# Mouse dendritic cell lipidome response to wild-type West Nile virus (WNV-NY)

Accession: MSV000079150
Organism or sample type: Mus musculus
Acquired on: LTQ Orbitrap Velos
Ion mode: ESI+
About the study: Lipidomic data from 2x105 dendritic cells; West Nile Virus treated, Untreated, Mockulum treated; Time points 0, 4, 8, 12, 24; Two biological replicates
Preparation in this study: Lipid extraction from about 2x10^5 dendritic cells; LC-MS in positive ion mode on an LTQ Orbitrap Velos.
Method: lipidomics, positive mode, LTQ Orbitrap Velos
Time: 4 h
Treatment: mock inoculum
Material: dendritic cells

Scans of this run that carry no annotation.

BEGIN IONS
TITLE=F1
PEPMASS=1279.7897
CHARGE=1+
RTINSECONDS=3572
603.3304 7
673.5127 5
674.4260 20
675.5143 100
676.3815 6
895.5200 4
1144.1565 8
1223.8201 8
1226.0133 7
1262.2574 9
END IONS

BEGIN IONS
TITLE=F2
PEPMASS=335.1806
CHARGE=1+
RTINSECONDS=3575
205.1276 7
213.1768 8
215.2193 8
223.0689 24
243.1666 49
271.2313 49
277.1539 11
279.1398 100
281.1783 7
317.2946 8
END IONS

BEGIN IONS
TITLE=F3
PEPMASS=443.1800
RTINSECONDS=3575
311.0875 13
312.0910 2
367.1511 6
387.1198 100
388.1230 24
443.1827 68
END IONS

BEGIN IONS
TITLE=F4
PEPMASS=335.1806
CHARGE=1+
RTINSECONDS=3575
213.1644 6
215.2142 8
223.0682 22
243.1975 47
271.2274 37
277.2515 9
279.1414 100
281.1791 10
305.2150 5
317.3670 9
END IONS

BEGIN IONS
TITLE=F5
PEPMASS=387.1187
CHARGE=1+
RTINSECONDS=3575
233.0397 4
293.0769 2
311.0877 44
312.0912 8
387.1201 100
END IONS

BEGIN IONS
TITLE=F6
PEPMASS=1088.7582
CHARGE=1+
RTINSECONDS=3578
478.0954 53
615.6010 31
627.6824 22
634.7637 44
903.8423 27
1014.0792 25
1032.7344 24
1070.8547 64
1071.8871 60
1088.7631 100
END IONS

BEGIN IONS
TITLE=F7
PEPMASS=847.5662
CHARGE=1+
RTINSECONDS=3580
237.0874 68
552.4164 14
587.6315 37
652.7218 100
706.7963 18
770.5986 25
798.3198 24
812.7742 15
829.8463 15
830.9132 18
END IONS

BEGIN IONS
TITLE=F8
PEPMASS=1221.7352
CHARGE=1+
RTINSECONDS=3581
443.1806 6
499.2451 100
555.3077 70
611.3703 17
END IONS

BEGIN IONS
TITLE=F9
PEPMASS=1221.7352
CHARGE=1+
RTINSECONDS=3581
443.2347 3
499.3339 34
555.3561 28
611.4570 100
END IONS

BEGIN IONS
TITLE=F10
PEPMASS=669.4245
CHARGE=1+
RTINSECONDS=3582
277.3112 7
340.0911 15
459.4933 10
489.5029 6
610.5157 6
611.5418 76
612.5146 15
613.5202 8
651.6603 35
652.3774 100
END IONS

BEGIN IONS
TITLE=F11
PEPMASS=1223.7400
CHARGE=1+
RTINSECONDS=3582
499.3241 25
500.3267 27
501.3287 8
555.4062 20
556.3680 30
557.3812 13
610.8363 3
611.4722 55
612.4364 100
613.4608 46
END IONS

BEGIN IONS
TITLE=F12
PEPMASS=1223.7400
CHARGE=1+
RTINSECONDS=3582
444.2979 3
499.2954 26
500.2938 30
501.3011 9
555.3226 22
556.3394 30
557.3494 9
611.4315 60
612.4166 100
613.4126 47
END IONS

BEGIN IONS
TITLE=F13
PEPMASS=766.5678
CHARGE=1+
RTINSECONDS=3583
95.0867 4
156.1402 12
184.0753 100
264.2705 5
325.3116 2
339.2938 9
341.3057 4
499.2239 8
500.2369 2
625.5247 27
END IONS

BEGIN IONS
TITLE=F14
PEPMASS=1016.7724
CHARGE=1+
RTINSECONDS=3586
605.8326 9
611.4534 16
704.7413 10
848.5129 9
931.7168 8
960.5323 100
961.5457 10
984.8958 7
998.7211 19
999.7329 12
END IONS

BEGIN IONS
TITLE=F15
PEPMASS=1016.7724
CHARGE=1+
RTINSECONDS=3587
555.4479 9
591.6434 13
611.5439 24
722.4529 11
745.8292 21
859.0444 10
960.6525 100
984.8348 18
998.7775 11
999.6766 11
END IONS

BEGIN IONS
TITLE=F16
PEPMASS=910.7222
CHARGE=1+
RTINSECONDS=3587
263.1419 6
268.0773 6
271.9003 6
283.0220 100
284.0256 20
578.5414 6
628.5475 14
650.5297 13
683.6111 7
717.4874 6
END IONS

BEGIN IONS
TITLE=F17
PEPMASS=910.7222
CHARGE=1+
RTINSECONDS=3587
282.9166 20
311.2410 4
627.7539 3
628.5856 11
649.6283 22
650.5950 100
668.5908 9
875.7644 4
892.8263 4
893.9559 4
END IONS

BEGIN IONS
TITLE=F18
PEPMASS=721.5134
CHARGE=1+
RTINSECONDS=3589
184.0917 100
185.1102 27
360.3646 9
409.4560 9
437.5356 11
486.3424 9
580.6591 10
649.6851 9
703.7257 30
704.7498 12
END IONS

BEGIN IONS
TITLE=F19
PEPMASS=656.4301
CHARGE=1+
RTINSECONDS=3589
443.1819 4
499.2451 100
555.3078 94
611.3707 28
END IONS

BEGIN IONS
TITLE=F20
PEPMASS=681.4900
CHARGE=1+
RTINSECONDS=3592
219.1748 17
283.2651 18
369.1880 34
370.1893 64
434.1603 21
443.1564 20
499.2255 39
551.3143 20
607.3928 17
625.2923 100
END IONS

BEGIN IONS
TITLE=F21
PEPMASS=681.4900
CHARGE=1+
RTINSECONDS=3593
369.2480 19
370.1134 22
433.2275 16
434.2332 32
609.5614 16
624.3364 16
625.3508 90
652.4534 31
663.6998 100
664.6085 18
END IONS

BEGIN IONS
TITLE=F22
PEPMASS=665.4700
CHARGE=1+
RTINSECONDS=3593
552.4274 7
553.3850 14
608.4217 30
609.4169 100
610.1465 4
END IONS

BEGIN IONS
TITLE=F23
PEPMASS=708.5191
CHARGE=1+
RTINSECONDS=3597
184.0752 19
185.0788 4
186.0793 2
439.2065 3
495.2713 55
551.3341 100
607.3972 78
663.4602 21
END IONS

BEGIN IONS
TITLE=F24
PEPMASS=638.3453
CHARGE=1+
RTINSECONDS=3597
337.0295 4
393.0908 10
394.0950 6
449.1349 2
525.1868 8
526.1893 20
581.2481 15
582.2521 100
END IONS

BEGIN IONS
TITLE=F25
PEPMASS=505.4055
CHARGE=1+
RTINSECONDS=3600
249.2018 14
281.2633 20
282.1965 6
299.2917 14
433.4051 49
450.2858 7
469.5759 9
477.5714 7
487.5279 100
488.3513 27
END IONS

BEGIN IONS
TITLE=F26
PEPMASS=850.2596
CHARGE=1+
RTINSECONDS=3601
149.0463 13
184.0751 100
223.0661 18
281.0561 10
285.0132 28
299.0647 28
355.0735 92
359.0316 38
429.0903 9
495.2468 11
END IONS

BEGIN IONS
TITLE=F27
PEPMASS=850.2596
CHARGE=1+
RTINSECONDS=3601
281.0551 17
341.0413 10
355.0967 82
371.0900 26
429.1795 20
445.1931 24
503.2800 21
577.2563 21
579.4751 11
815.1771 100
END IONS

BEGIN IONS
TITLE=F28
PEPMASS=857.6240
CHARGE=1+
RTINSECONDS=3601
116.9693 28
184.0754 59
185.0793 6
195.0383 100
219.1768 25
275.2396 11
311.2975 9
END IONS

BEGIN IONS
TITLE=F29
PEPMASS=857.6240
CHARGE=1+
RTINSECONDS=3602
184.0201 10
194.9761 23
203.0672 7
219.1091 100
275.1999 50
311.2398 6
784.6837 5
838.8945 6
839.7639 10
840.5627 20
END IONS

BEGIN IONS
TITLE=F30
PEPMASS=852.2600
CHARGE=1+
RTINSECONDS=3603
283.1417 10
355.0333 40
356.0492 18
357.1270 33
371.0958 12
503.2091 10
505.1051 18
579.0687 13
816.3788 10
817.2640 100
END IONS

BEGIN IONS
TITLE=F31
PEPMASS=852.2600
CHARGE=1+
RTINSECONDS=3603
355.1047 26
356.0876 18
357.1422 25
431.2146 13
445.2535 15
447.1696 12
505.1943 16
579.1295 15
816.0048 14
817.1309 100
END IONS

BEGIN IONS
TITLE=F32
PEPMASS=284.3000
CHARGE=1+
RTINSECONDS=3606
114.1488 3
115.1467 3
166.1527 3
178.1684 3
247.2922 8
248.2930 31
249.2658 48
249.8756 3
266.2677 62
267.2775 100
END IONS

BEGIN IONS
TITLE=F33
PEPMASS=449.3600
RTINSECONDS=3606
85.0683 15
141.1092 40
142.1247 30
289.1539 19
290.1657 50
291.2413 47
309.2708 16
413.4568 12
430.4992 15
431.4900 100
END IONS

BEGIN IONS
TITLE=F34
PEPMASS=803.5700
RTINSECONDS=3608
184.1130 8
203.1933 6
219.1298 100
220.1350 69
221.1467 21
311.3156 6
730.5505 8
744.6010 7
785.4438 23
786.5403 59
END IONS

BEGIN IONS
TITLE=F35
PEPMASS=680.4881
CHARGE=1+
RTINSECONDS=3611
181.0271 12
184.0748 25
219.1762 20
294.1644 18
313.1237 11
326.1893 16
369.1862 100
433.1583 34
624.2914 71
651.3274 10
END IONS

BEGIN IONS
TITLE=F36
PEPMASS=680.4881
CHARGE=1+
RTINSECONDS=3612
219.1089 25
294.1772 16
369.1705 54
433.1632 51
595.3623 24
621.4626 23
624.4042 100
651.3527 62
662.5129 81
663.6611 23
END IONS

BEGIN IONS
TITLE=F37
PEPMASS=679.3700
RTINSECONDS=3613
184.0752 100
185.0789 13
218.1935 2
290.2369 4
356.0577 3
395.3570 3
397.3930 2
400.7025 3
605.3846 11
661.4401 8
END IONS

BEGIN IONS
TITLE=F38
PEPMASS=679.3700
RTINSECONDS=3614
184.0407 44
381.4179 8
567.4163 10
607.6707 13
615.5486 8
621.6323 13
623.4359 43
660.9044 13
661.5611 100
662.5983 17
END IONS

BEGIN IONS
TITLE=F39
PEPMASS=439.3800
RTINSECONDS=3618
347.3188 4
349.3290 7
367.3266 100
368.0037 3
383.1868 10
385.3284 9
403.4044 3
421.3790 60
END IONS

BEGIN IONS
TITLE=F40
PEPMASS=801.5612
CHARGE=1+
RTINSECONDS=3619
184.0853 3
203.1146 5
219.1148 100
560.2165 3
672.4219 2
728.5096 7
782.5470 2
783.9744 12
784.6362 20
END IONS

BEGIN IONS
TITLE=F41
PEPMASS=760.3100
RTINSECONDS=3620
184.0753 73
314.3086 39
508.0251 2
760.3097 100
END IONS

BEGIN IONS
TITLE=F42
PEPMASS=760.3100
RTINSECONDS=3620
184.0547 100
185.0701 4
268.3146 4
314.3322 67
508.0799 14
520.1479 2
564.1012 2
END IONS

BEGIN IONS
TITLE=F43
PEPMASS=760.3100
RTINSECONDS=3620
184.0139 100
184.8569 3
268.3073 4
314.3069 62
508.0655 16
520.1688 3
550.0927 3
619.5228 2
662.2944 2
END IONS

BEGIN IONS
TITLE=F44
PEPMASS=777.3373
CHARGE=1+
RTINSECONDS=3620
98.8826 3
147.9398 3
184.0752 100
185.0784 10
311.3011 3
387.2922 5
388.2937 4
498.3006 3
551.6951 3
662.8052 3
END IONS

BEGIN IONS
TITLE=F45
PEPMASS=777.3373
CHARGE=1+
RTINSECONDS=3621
184.0636 72
388.4013 20
390.4308 100
391.2757 50
392.3873 50
393.3970 35
636.5904 21
758.9844 23
759.6134 95
760.4030 88
END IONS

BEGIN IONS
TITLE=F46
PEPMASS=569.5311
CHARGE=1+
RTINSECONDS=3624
457.1196 7
461.5143 6
471.2787 7
479.5450 7
497.5090 8
513.2704 100
533.5114 5
551.4626 46
552.5271 44
553.3314 40
END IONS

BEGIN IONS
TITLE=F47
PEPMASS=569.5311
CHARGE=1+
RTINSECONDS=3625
457.2787 10
461.5568 10
471.3300 10
479.4689 5
497.5260 14
513.3120 100
524.5901 5
551.5631 56
552.5615 51
553.4181 35
END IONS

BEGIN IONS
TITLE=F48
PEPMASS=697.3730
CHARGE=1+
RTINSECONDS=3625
305.3162 22
323.3150 100
339.9378 25
487.1785 5
641.4899 3
678.8389 7
680.2584 92
END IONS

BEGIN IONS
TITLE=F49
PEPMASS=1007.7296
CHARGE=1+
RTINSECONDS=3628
403.4111 11
555.5014 10
611.7257 11
612.4196 12
655.4199 11
789.7283 13
895.5928 20
951.7300 100
975.7969 21
989.7511 39
END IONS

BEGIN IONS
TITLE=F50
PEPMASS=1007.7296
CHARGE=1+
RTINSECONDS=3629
381.1562 19
577.6056 18
639.5739 20
701.7981 18
733.5682 20
789.5188 31
895.7726 65
951.6748 100
975.9717 23
989.8794 22
END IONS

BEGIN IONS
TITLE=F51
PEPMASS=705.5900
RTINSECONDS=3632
184.0742 100
185.0359 31
186.0660 12
564.6569 4
687.6382 17
END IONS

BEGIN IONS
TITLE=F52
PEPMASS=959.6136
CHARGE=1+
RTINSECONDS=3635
138.1552 4
195.0593 4
224.9550 4
250.0046 4
306.7123 5
314.3086 100
385.7538 4
586.8647 4
901.6429 4
919.6184 4
END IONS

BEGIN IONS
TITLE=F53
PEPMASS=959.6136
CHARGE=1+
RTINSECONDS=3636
651.5835 12
720.1570 21
721.3700 17
752.6532 21
753.5702 38
875.2457 11
903.7382 100
904.4851 13
942.0059 53
942.9626 13
END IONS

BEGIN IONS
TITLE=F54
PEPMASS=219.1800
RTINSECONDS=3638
95.0863 17
107.1258 36
137.1809 18
141.1089 100
149.1670 16
161.0589 7
163.1408 47
175.1651 8
177.1021 28
203.1905 70
END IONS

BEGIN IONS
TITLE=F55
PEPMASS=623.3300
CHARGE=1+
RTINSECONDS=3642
117.0113 100
147.0222 13
165.0329 18
215.0854 14
323.1805 13
353.1913 29
361.1005 53
387.1528 24
417.1634 88
623.3257 37
END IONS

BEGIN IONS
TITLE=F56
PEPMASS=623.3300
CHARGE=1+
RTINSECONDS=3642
361.1178 16
417.1667 100
511.2430 2
566.2806 2
567.2769 7
END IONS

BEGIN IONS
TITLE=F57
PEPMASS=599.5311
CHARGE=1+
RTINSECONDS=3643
313.2087 24
314.2822 8
315.3475 7
527.5616 10
543.2628 27
544.3267 8
563.5054 6
567.5917 5
581.5526 100
582.5030 46
END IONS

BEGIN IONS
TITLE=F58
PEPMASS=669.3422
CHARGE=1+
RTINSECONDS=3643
255.2254 10
295.2383 92
339.9790 28
623.4111 10
624.4227 13
639.3609 41
640.3428 37
650.7490 15
651.7164 47
652.3834 100
END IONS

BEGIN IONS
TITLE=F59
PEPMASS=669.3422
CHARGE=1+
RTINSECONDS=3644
255.2116 9
277.2142 8
295.2545 71
339.9154 26
613.3393 9
624.4307 14
639.3870 31
640.3790 33
650.7678 8
652.1342 100
END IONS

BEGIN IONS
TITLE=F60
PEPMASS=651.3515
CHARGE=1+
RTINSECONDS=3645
277.2668 8
295.2718 67
322.0184 41
431.3344 2
579.6199 4
595.3721 7
633.0107 14
634.2389 100
END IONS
